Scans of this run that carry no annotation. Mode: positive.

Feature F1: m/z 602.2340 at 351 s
91.0446 864, 105.0556 328, 105.0621 585, 121.0538 698, 133.0871 874, 135.0603 387, 135.0713 735, 144.0793 358
151.0504 361, 151.0589 999, 151.0672 970, 153.0761 462, 162.0975 387, 165.0840 563, 181.0709 844, 195.0860 766
225.0939 397, 229.0867 417, 255.1111 576, 272.1240 497, 297.1065 407, 383.2051 407, 388.7918 328, 484.3027 348
488.7640 477, 523.2911 516, 523.3269 685, 524.4035 368, 528.6896 437, 537.6755 387, 542.3225 387, 574.9385 636
585.3422 417, 585.4146 844, 594.8151 397, 602.2284 616

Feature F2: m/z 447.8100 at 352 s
93.0735 146, 100.1136 194, 112.1076 166, 114.0926 999, 126.1338 193, 182.1518 175, 184.1684 146, 196.1698 231
201.0268 206, 202.1615 184, 209.1696 333, 210.1473 151, 210.1564 139, 212.1834 243, 228.1596 231, 258.2145 146
258.2328 153, 262.7253 193, 268.2130 318, 276.7261 196, 277.2291 134, 283.1503 143, 296.2455 226, 302.1469 175
317.2028 175, 323.2390 221, 325.1738 153, 333.2655 455, 344.0906 146, 371.3140 171, 379.3129 206, 407.1948 165
424.3825 150, 430.2591 153, 434.3536 153, 436.3513 243

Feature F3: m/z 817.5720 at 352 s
214.1272 7, 229.1215 6, 304.1678 7, 366.2067 16, 389.1640 12, 401.2168 6, 421.1111 8, 435.1268 7
532.7548 12, 537.0751 12, 570.4078 9, 572.5309 11, 588.9254 7, 592.2834 8, 609.3091 12, 614.2911 6
617.2928 6, 620.2381 14, 625.5128 12, 635.9234 16, 698.0680 6, 701.7118 7, 702.9989 7, 720.3041 7
730.3113 9, 733.1406 6, 733.5206 7, 740.9275 8, 766.7717 8, 795.3801 8, 799.2670 9, 803.7041 6
804.4672 8, 817.5756 999

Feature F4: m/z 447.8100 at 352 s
83.0843 136, 96.0831 170, 100.1178 184, 114.0920 999, 138.0597 133, 166.0193 167, 182.1487 146, 183.1589 130
196.1819 217, 198.1556 170, 209.1602 176, 210.1457 733, 213.1971 234, 219.2006 141, 228.1548 133, 228.1701 133
254.2093 116, 262.2206 133, 268.7149 147, 276.7311 122, 311.7534 122, 326.2722 122, 328.1570 159, 333.2680 229
333.7657 118, 335.7480 136, 340.2814 184, 343.3082 229, 348.1180 167, 348.2251 143, 370.2046 119, 378.3399 178
413.2318 161, 439.2891 173, 440.2719 161, 441.3715 144

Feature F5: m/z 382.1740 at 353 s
100.1111 117, 137.0609 999, 147.0413 44, 283.0999 198

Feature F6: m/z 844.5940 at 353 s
84.0836 198, 333.2098 223, 367.2464 198, 447.0846 206, 463.1582 248, 467.7709 256, 475.4491 999, 500.5512 628
550.8058 206, 575.5875 248, 621.3488 223, 643.2115 363, 644.7180 297, 648.1885 198, 671.3314 273, 674.2520 339
691.2128 297, 693.1346 239, 699.3002 198, 706.2853 198, 715.7719 273, 724.4824 264, 747.2927 239, 753.0289 198
773.3199 198, 788.3549 264, 790.1894 388, 809.6745 248, 823.2645 355, 823.3639 281, 823.8827 231, 824.4575 190
826.4104 198, 829.4662 355, 835.8547 248, 842.2504 339

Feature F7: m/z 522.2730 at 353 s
149.0196 810, 210.1520 588, 215.0572 311, 219.0897 322, 237.1685 444, 238.1491 366, 243.1370 311, 253.0848 399
261.1056 399, 276.1325 366, 315.1554 854, 327.6667 366, 334.1749 447, 336.2394 333, 356.1719 366, 378.3227 433
405.1258 333, 410.1754 366, 413.9542 333, 416.1536 722, 423.1494 388, 448.1903 366, 450.2314 500, 469.7689 999
486.8369 422, 505.3837 444, 506.2574 344, 514.3734 311, 514.8343 333, 518.8701 388, 519.3277 333

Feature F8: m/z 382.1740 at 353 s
100.1147 155, 137.0603 999, 147.0458 41, 229.0898 40, 283.0992 274

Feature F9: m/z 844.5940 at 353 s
177.1134 333, 177.1206 462, 265.0840 626, 266.1693 530, 319.2150 337, 414.1811 433, 464.1371 337, 493.2350 433
547.9095 361, 564.8422 397, 575.8334 686, 655.5674 337, 684.1373 506, 689.7603 999, 714.3244 566, 733.1755 987
764.2012 397, 764.8246 506, 788.4775 361, 800.5284 674, 802.1429 337, 814.8350 397, 815.5396 421, 825.5300 337
827.3112 361, 839.8928 337

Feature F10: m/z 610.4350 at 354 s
114.0916 326, 133.0881 355, 174.0337 318, 266.2108 385, 275.2079 659, 288.1273 570, 374.0560 400, 375.6876 348
381.1301 526, 397.8152 340, 412.7207 363, 416.1690 607, 427.2354 281, 449.1227 385, 453.3503 400, 454.3219 511
472.8695 437, 474.8922 289, 510.3875 999, 538.4088 675, 544.9115 437, 546.9407 703, 568.2932 355, 592.3703 311
593.2606 600, 601.9456 533, 602.4363 323, 602.4567 366

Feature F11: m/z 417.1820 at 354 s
100.0401 123, 105.0396 94, 114.0896 227, 114.0977 142, 128.1072 152, 137.0704 132, 143.0704 97, 157.0981 103
197.1727 126, 215.0936 120, 218.1236 140, 219.1515 109, 231.1912 114, 233.0793 169, 238.1990 243, 239.2315 217
245.0500 94, 245.1297 160, 245.1465 289, 257.1007 103, 259.0893 117, 259.1278 229, 266.2206 177, 273.1345 349
303.1722 100, 307.2218 120, 317.1470 263, 317.1645 999, 318.2137 137, 336.2049 103, 343.1201 120, 345.1876 164
345.2003 129, 357.2347 112, 359.1658 212, 399.2202 229

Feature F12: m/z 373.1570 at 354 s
97.1057 132, 105.0295 116, 105.0392 304, 111.0463 135, 112.1063 160, 115.0838 103, 140.0458 119, 176.1137 109
192.1440 172, 196.1662 113, 196.1749 141, 201.1179 125, 210.1268 216, 210.1522 144, 215.1442 216, 237.1990 144
240.0992 166, 263.0327 113, 273.1281 999, 273.1406 711, 273.1707 122, 274.1305 417, 280.1881 113, 283.1440 122
287.1504 481, 287.1609 151, 288.1635 128, 291.1148 124, 291.1260 310, 292.1921 178, 301.1668 169, 301.7045 179
313.1555 122, 315.1463 154, 359.1370 232, 363.9217 154

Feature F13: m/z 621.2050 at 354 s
89.0578 459, 114.0912 467, 114.1004 696, 221.1474 520, 228.1575 489, 287.1351 818, 311.2792 390, 341.2446 467
371.2252 390, 379.2015 321, 408.2997 344, 436.3152 696, 438.1406 444, 473.7934 619, 492.8529 416, 493.8606 505
499.3431 360, 501.3703 329, 540.3988 375, 548.8926 356, 548.9152 419, 549.8936 999, 551.3758 375, 557.9062 528
558.4169 306, 591.2188 513, 592.3909 321, 603.2111 337, 612.9327 727, 613.4421 413, 613.9446 331

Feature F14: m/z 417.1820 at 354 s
112.1067 112, 182.1316 103, 190.0902 115, 207.1539 109, 208.1044 100, 215.1001 204, 220.1031 118, 229.1040 165
234.1850 109, 235.1945 106, 245.1380 568, 257.0944 165, 271.0665 98, 271.2109 98, 273.1358 112, 279.1443 133
301.1287 225, 303.1642 180, 303.6863 139, 315.2008 142, 317.1494 679, 317.1652 999, 318.1325 139, 318.1658 115
318.2079 118, 319.0857 145, 319.1774 133, 335.1685 163, 335.1978 136, 340.2676 106, 345.1981 110, 345.2625 98
359.1731 183, 360.1686 136, 377.1734 118, 397.3132 100

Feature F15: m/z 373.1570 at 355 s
77.0416 90, 84.0824 66, 93.0678 92, 105.0343 671, 114.0933 277, 129.0546 63, 131.0952 173, 133.1056 58
146.0815 64, 163.0702 94, 169.0506 76, 170.1227 60, 177.0667 100, 184.0346 66, 203.0194 58, 215.1288 114
239.1469 90, 243.1689 96, 255.1449 114, 267.2040 60, 273.1309 999, 274.0914 84, 274.1335 143, 277.1302 60
283.1522 176, 283.1674 109, 284.0840 165, 287.1518 222, 288.1538 70, 292.1987 92, 301.1582 189, 321.1468 66
333.0841 96, 338.1911 76, 355.2496 74, 358.1923 62

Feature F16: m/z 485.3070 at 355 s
59.0499 444, 89.0604 999, 103.0744 352, 112.1162 500, 133.0883 476, 135.0775 216, 147.1044 345, 156.1030 327
164.0363 228, 207.0677 238, 215.0916 450, 223.0780 315, 227.1845 302, 243.0513 216, 277.0995 265, 281.1105 243
322.2408 210, 323.2359 242, 329.1119 204, 369.1441 204, 397.8188 407, 400.2137 225, 406.2254 204, 406.3221 210
423.2435 512, 441.6834 278, 443.2962 339, 445.0739 216, 445.7027 580, 468.2178 296, 468.3030 259, 468.3571 253

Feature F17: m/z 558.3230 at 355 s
137.0923 67, 194.1069 87, 215.1215 261, 215.1326 999, 231.1371 56, 242.1068 68, 259.1558 298, 259.1651 64
260.1526 74, 276.0583 56, 277.0706 58, 292.2353 93, 303.1739 128, 303.1861 160, 311.2379 71, 347.2026 68
347.2197 114, 359.2873 101, 366.7136 148, 371.2744 65, 372.1569 58, 396.7032 95, 398.1437 114, 401.3034 116
465.8664 56, 468.3585 64, 476.1865 64, 476.2302 76, 492.8673 83, 493.8781 55, 503.1437 53, 513.0973 83
523.3108 56, 540.3964 82, 541.1102 61, 541.3119 68

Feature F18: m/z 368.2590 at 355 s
83.0917 228, 100.1066 182, 100.1142 999, 100.1244 185, 114.0902 682, 114.0988 255, 117.1419 429, 121.0349 209
124.0803 205, 126.0960 262, 138.1235 346, 148.1216 362, 155.1298 410, 166.1232 169, 182.1554 244, 196.1680 489
209.1067 307, 209.1678 197, 213.2048 373, 220.1026 209, 226.1073 193, 226.1973 177, 229.2095 450, 230.2262 303
253.1389 185, 256.7221 188, 256.7314 627, 265.2364 284, 266.2124 272, 266.2369 197, 286.1741 165, 287.1720 244
304.7644 394, 327.1608 202, 343.3122 236, 368.2602 197

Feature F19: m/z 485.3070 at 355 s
89.0582 351, 90.0681 144, 101.0613 255, 103.0794 999, 105.0933 149, 112.1175 257, 133.0848 654, 133.0913 164
134.1026 232, 199.0802 190, 207.0668 175, 215.0886 206, 215.0969 618, 227.1791 221, 227.1926 201, 229.1622 216
230.0993 175, 230.1747 170, 320.2362 190, 321.0876 417, 325.1405 206, 326.2804 149, 340.1398 185, 341.2469 247
385.8220 149, 386.1133 345, 403.1595 228, 405.2028 221, 418.6559 242, 422.2780 196, 426.2385 165, 445.1618 201
445.2046 149, 485.3001 502

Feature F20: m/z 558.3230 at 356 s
83.0898 105, 114.0951 161, 133.0925 212, 177.1210 159, 210.1561 138, 215.1257 999, 216.1315 118, 220.1883 94
245.1847 98, 259.1404 91, 259.1545 312, 306.2046 92, 339.1248 94, 363.1466 100, 391.2322 109, 398.3483 142
400.2086 89, 408.3004 113, 412.2059 120, 414.2238 89, 429.8039 113, 434.8031 92, 435.8259 87, 436.8137 120
448.9671 96, 467.3257 103, 470.1123 96, 485.2200 286, 515.1392 94, 519.1030 203, 523.3144 227, 523.3742 94
540.2297 92, 540.3187 103, 541.3299 92, 550.3549 118

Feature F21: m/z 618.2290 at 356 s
61.0269 106, 79.0389 45, 91.0371 65, 121.0495 254, 121.0546 508, 139.0624 57, 151.0610 999, 169.0711 100
181.0721 553, 181.0826 254, 182.0718 62, 199.0732 54, 199.0919 151, 211.0824 802, 229.0914 125, 241.0950 774
262.1359 49, 301.1246 71, 357.2500 48, 453.3568 43, 454.1227 49, 454.1397 76, 456.3639 42, 456.3787 50
473.1152 45, 504.2374 76, 524.0673 42, 562.4070 86, 588.3046 44, 600.3242 55, 603.7602 42

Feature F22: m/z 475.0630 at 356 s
89.0612 96, 107.0538 168, 114.0990 310, 133.0654 88, 137.0573 82, 166.1226 86, 190.0408 180, 203.0768 152
207.0655 143, 208.0727 86, 211.1501 90, 226.1456 88, 257.2258 82, 259.0293 999, 260.1701 170, 262.1477 84
265.1060 126, 277.0884 94, 278.0910 76, 319.2096 94, 323.1949 104, 341.1300 80, 362.2573 84, 367.0894 797
368.0894 166, 387.2160 82, 393.1666 102, 393.2974 94, 394.9635 76, 399.1484 84, 412.2806 88, 440.2310 96
452.3220 110, 457.1363 118

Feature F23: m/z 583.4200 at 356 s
84.0885 223, 107.0536 185, 112.1181 174, 135.0873 139, 143.1308 164, 144.1032 999, 152.0749 150, 207.0654 223
230.1316 164, 240.0859 146, 265.2278 205, 266.2127 361, 281.2357 157, 284.2302 167, 299.1767 146, 301.2736 185
340.2718 153, 359.1146 160, 360.2146 167, 383.2921 139, 388.7899 216, 396.8129 146, 417.2355 143, 433.2556 174
435.7610 251, 441.2244 171, 463.2752 164, 511.2628 143, 523.2889 157, 526.2358 146, 566.3839 136, 566.4412 171

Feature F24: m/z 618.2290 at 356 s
91.0375 238, 121.0434 185, 121.0530 702, 133.0903 89, 139.0656 115, 151.0598 999, 151.0719 171, 167.1180 78
169.0711 196, 181.0637 188, 181.0736 617, 181.0830 151, 182.0786 117, 196.1391 100, 199.0833 83, 207.0617 91
211.0810 903, 213.1195 81, 229.0928 83, 241.0929 775, 242.0926 159, 315.0266 91, 358.2716 118, 388.2271 91
394.6947 74, 448.3330 76, 482.6656 113, 502.9720 150, 520.1873 104, 520.8502 98, 559.4453 91, 561.8867 80
568.6688 85, 583.3537 105, 608.9586 107, 609.4358 81

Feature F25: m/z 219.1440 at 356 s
91.0547 525, 92.0562 266, 93.0702 518, 96.9708 280, 100.1181 259, 103.0577 676, 105.0756 408, 106.0727 331
107.0850 403, 115.0534 503, 117.0739 382, 119.0824 215, 119.0886 367, 121.1035 518, 131.0837 331, 133.0968 324
133.1049 820, 135.1109 316, 138.0702 244, 141.0167 518, 145.0960 288, 145.1093 374, 147.1168 359, 153.0589 259
157.1010 275, 157.1079 292, 159.1125 363, 161.1301 482, 163.1088 367, 173.0927 331, 175.1461 467, 177.1274 280
188.1139 216, 201.0417 309, 203.1473 999, 205.0917 503

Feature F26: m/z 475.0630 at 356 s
87.0489 89, 89.0604 113, 106.0334 75, 112.1158 103, 131.1142 81, 166.1377 139, 177.0362 67, 196.1701 75
198.1400 97, 202.1605 65, 207.0672 75, 215.0587 71, 227.1887 87, 238.2010 91, 240.2100 69, 244.1650 150
257.1805 93, 259.0313 999, 260.0298 71, 273.1042 79, 303.1366 83, 321.0743 156, 328.2024 95, 329.1619 103
367.0855 338, 368.0921 105, 370.1250 71, 375.1425 134, 395.3323 69, 403.1178 71, 416.2119 79, 421.2080 71
422.2717 73, 437.1865 78, 457.1398 226, 467.1643 73

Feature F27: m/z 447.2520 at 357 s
100.1116 20, 100.1177 23, 114.0892 71, 114.0954 32, 127.0388 23, 155.1261 27, 209.1698 29, 210.1493 77
210.1600 27, 220.1880 66, 241.1697 17, 241.1938 29, 245.1867 30, 245.1974 18, 259.1597 42, 273.1323 24
276.7285 44, 282.2661 19, 311.2273 18, 317.1944 23, 318.1977 24, 319.2568 23, 325.1017 20, 331.0740 21
331.1776 21, 337.2267 24, 340.2147 22, 358.7012 23, 363.1450 19, 385.1757 21, 389.2173 62, 402.1566 27
419.2987 19, 429.1826 19, 430.3253 26, 447.2560 999

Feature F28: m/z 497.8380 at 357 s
114.0912 999, 148.0756 230, 196.1714 216, 207.0726 171, 209.1561 146, 210.1508 356, 217.1778 160, 225.0974 110
227.1343 158, 227.1747 189, 228.1629 268, 231.1701 104, 239.1778 176, 245.1943 178, 265.2282 108, 266.2167 135
268.2080 191, 272.2483 189, 296.2491 109, 296.7492 124, 331.7516 149, 347.2806 122, 352.7976 393, 359.7790 110
378.3177 104, 385.2036 187, 392.2932 135, 397.3140 131, 419.7915 108, 454.3243 162, 455.2111 108, 479.1722 108
480.3411 119, 481.2001 119, 491.3953 135, 495.4450 122

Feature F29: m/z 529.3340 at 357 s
89.0557 556, 100.1203 358, 101.0563 290, 103.0781 831, 114.0927 259, 115.0953 381, 126.1036 274, 133.0870 999
143.0851 419, 145.0535 313, 147.1090 602, 175.0666 343, 203.1074 999, 205.1398 313, 206.1965 267, 208.0767 282
245.1344 320, 246.1387 496, 251.0813 267, 265.1118 404, 271.0695 297, 291.0737 335, 337.2260 564, 341.2491 320
347.3783 313, 364.1656 290, 373.1876 465, 373.2203 511, 397.7704 267, 424.8556 305, 472.3266 534, 476.3034 335
511.1624 396, 511.3003 473, 512.2880 343, 512.3259 816

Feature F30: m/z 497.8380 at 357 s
100.1134 231, 114.0905 999, 132.1057 105, 166.1227 105, 189.0543 97, 207.0683 124, 209.1623 138, 210.1508 157
219.1765 110, 228.1617 409, 246.2099 110, 248.2199 215, 266.2198 235, 268.2029 153, 268.2245 171, 276.7252 211
283.2498 161, 284.2341 138, 296.2496 163, 296.7507 151, 304.2366 105, 321.2748 101, 341.2453 316, 345.2679 209
347.2378 118, 352.7880 277, 358.2730 101, 359.1718 124, 359.7780 108, 395.1917 171, 416.1731 93, 425.3197 225
439.3770 105, 452.2906 157, 457.2179 101, 458.0604 103

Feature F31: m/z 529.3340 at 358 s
89.0568 364, 89.0632 341, 103.0764 374, 112.1146 569, 133.0833 200, 133.0927 456, 141.0639 329, 147.1092 505
177.0973 194, 185.1385 276, 258.0861 346, 262.1794 223, 269.1300 288, 271.2320 252, 277.1153 194, 305.1562 206
349.2589 194, 350.1627 247, 351.2212 235, 372.7033 200, 383.1460 223, 397.2903 247, 420.3008 288, 439.9243 241
449.1944 229, 455.2714 288, 455.9832 264, 468.1282 194, 482.6742 288, 486.2409 217, 494.1703 206, 494.2103 241
511.3320 300, 512.2104 276, 522.3348 247, 529.3294 999

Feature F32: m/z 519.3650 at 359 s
144.0892 999, 273.6960 856

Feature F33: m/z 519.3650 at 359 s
486.2720 999

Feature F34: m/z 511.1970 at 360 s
105.0332 198, 105.0543 104, 105.0627 76, 135.0644 93, 182.0801 54, 183.1637 79, 202.1282 151, 210.1493 69
216.0682 129, 216.1019 999, 217.1056 168, 228.1701 47, 229.1493 66, 231.1058 59, 250.1225 46, 258.1174 101
262.0714 95, 276.7376 86, 279.0944 159, 283.2568 71, 286.1069 83, 288.0957 55, 328.1189 134, 328.1326 50
345.2261 88, 351.1702 167, 351.1876 95, 361.1901 51, 379.1736 47, 390.3275 48, 394.1710 64, 397.3197 145
407.1550 85, 454.3454 48, 490.7386 46, 494.2693 84

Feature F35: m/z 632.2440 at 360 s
105.0605 705, 114.0901 552, 121.0530 695, 123.0641 338, 151.0565 357, 151.0626 999, 181.0727 784, 184.0785 356
195.0851 312, 195.0949 632, 241.0963 944, 243.1110 356, 270.1383 615, 271.2150 401, 317.0375 294, 325.1215 517
339.1501 713, 371.1698 338, 373.2403 312, 439.3773 321, 468.0299 401, 478.4381 428, 486.2703 321, 512.8519 312
547.4266 294, 556.2035 294, 559.9341 419, 581.6586 294, 597.9480 276, 615.2835 294, 620.3963 338, 620.7096 303

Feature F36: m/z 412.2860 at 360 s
112.1129 326, 114.0964 563, 122.1004 203, 123.0821 341, 124.0758 242, 126.0902 192, 126.0988 841, 128.0811 257
138.0982 208, 149.0268 262, 155.1170 267, 165.0592 173, 166.1235 405, 207.0622 228, 211.1558 272, 213.2045 766
226.1778 999, 227.2198 292, 247.1539 559, 255.0701 183, 255.1328 193, 266.2099 242, 267.2135 267, 268.2177 193
275.1767 232, 298.0965 222, 300.1238 178, 335.1460 217, 336.0744 287, 344.2599 331, 372.2222 272, 378.3045 277
379.3066 227, 395.2108 316, 396.3150 242, 407.3090 178

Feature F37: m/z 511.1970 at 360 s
75.0489 121, 103.0418 203, 105.0337 236, 105.0551 329, 105.0630 208, 114.0919 154, 135.0644 228, 135.1022 99
144.0834 186, 166.0927 97, 170.1039 122, 182.0797 132, 202.1272 118, 207.0704 107, 216.0753 115, 216.1042 999
217.1047 209, 227.1804 120, 248.1223 122, 248.1320 273, 258.1106 161, 259.1197 165, 262.0702 118, 268.2198 242
277.9916 113, 278.1009 113, 279.0992 103, 289.1711 121, 304.7720 119, 327.1420 99, 328.1175 212, 351.1715 277
407.1647 351, 408.1692 134, 478.2443 107, 494.3838 129

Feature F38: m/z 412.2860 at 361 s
84.0812 179, 100.1092 164, 107.0872 186, 112.1145 361, 114.0894 407, 114.0990 160, 115.0754 179, 123.0798 183
126.0917 803, 138.0910 285, 145.0771 232, 149.0261 460, 155.1289 179, 160.0633 179, 168.1833 255, 171.1187 243
191.0782 259, 206.0581 171, 213.1967 259, 215.0929 270, 226.0937 137, 226.1845 999, 235.2315 175, 243.1124 156
249.1712 251, 253.1233 228, 265.2289 167, 266.2181 179, 282.1988 249, 282.2122 151, 283.1862 141, 292.2166 156
292.2315 178, 312.1066 164, 378.3198 183, 412.2813 563

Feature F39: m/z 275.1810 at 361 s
111.0563 419, 112.0637 57, 193.1340 999, 194.1400 108

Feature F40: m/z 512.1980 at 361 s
73.0319 128, 93.0757 53, 103.0414 430, 105.0570 999, 111.0513 45, 114.0913 122, 121.0482 48, 122.0866 44
132.0697 43, 135.0650 352, 135.0748 113, 136.0728 54, 139.0645 41, 151.0564 46, 153.0815 44, 163.0604 50
165.0801 177, 179.1229 46, 181.0682 60, 195.0880 44, 202.0226 41, 215.1475 44, 245.2076 44, 255.1956 60
277.9948 70, 303.1826 58, 325.1496 81, 345.1465 46, 382.2689 41, 396.2279 41, 472.2764 50, 476.2248 43
477.1817 50, 477.2618 48, 494.2646 60, 512.2018 45

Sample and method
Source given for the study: cover crops
Preparation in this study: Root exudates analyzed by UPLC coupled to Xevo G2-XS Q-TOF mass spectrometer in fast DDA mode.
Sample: material: root exudate
Dataset: CoverCrop RootExudates LCMS/MS DDA
